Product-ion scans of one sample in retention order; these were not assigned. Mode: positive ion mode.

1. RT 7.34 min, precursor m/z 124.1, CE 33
| m/z | rel. int. |
|---|---|
| 67.9 | 85 |
| 106.2 | 68 |
| 107.0 | 999 |
| 123.9 | 683 |

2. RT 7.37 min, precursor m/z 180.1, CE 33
| m/z | rel. int. |
|---|---|
| 123.1 | 46 |
| 132.1 | 150 |
| 133.0 | 683 |
| 134.0 | 854 |
| 135.1 | 246 |
| 150.9 | 61 |
| 152.1 | 44 |
| 161.0 | 139 |
| 162.1 | 207 |
| 163.1 | 999 |
| 180.0 | 40 |

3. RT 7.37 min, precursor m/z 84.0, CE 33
| m/z | rel. int. |
|---|---|
| 54.9 | 1 |
| 83.8 | 999 |

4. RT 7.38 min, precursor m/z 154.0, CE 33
| m/z | rel. int. |
|---|---|
| 124.9 | 42 |
| 135.2 | 175 |
| 135.8 | 999 |

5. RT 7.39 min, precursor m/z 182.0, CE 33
| m/z | rel. int. |
|---|---|
| 133.0 | 479 |
| 134.1 | 999 |
| 135.2 | 386 |
| 136.1 | 65 |
| 163.1 | 87 |
| 163.9 | 290 |

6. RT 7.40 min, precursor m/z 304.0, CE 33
| m/z | rel. int. |
|---|---|
| 199.0 | 221 |
| 285.5 | 54 |
| 286.3 | 194 |
| 287.0 | 999 |

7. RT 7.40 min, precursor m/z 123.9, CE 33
| m/z | rel. int. |
|---|---|
| 67.9 | 88 |
| 106.0 | 63 |
| 106.9 | 999 |
| 124.0 | 798 |

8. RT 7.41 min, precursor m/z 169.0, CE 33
| m/z | rel. int. |
|---|---|
| 122.1 | 57 |
| 123.1 | 54 |
| 140.0 | 87 |
| 141.0 | 999 |
| 150.0 | 168 |
| 151.1 | 418 |
| 152.0 | 149 |

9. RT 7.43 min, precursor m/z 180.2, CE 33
| m/z | rel. int. |
|---|---|
| 131.9 | 98 |
| 133.0 | 741 |
| 134.0 | 999 |
| 135.0 | 253 |
| 150.9 | 59 |
| 161.0 | 95 |
| 162.0 | 177 |
| 163.1 | 696 |

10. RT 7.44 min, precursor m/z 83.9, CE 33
| m/z | rel. int. |
|---|---|
| 82.9 | 16 |
| 83.8 | 999 |

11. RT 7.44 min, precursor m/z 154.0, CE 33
| m/z | rel. int. |
|---|---|
| 124.8 | 42 |
| 135.8 | 999 |

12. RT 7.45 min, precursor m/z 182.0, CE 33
| m/z | rel. int. |
|---|---|
| 133.0 | 489 |
| 134.0 | 999 |
| 135.1 | 400 |
| 136.1 | 61 |
| 163.1 | 73 |
| 163.9 | 276 |

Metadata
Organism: Nicotiana tabacum
Material: leaf
Method: LC-MS positive ion mode, Thermo LTQ
Strain: White Burley
Study: M-CMV infected Nicotiana tabacum
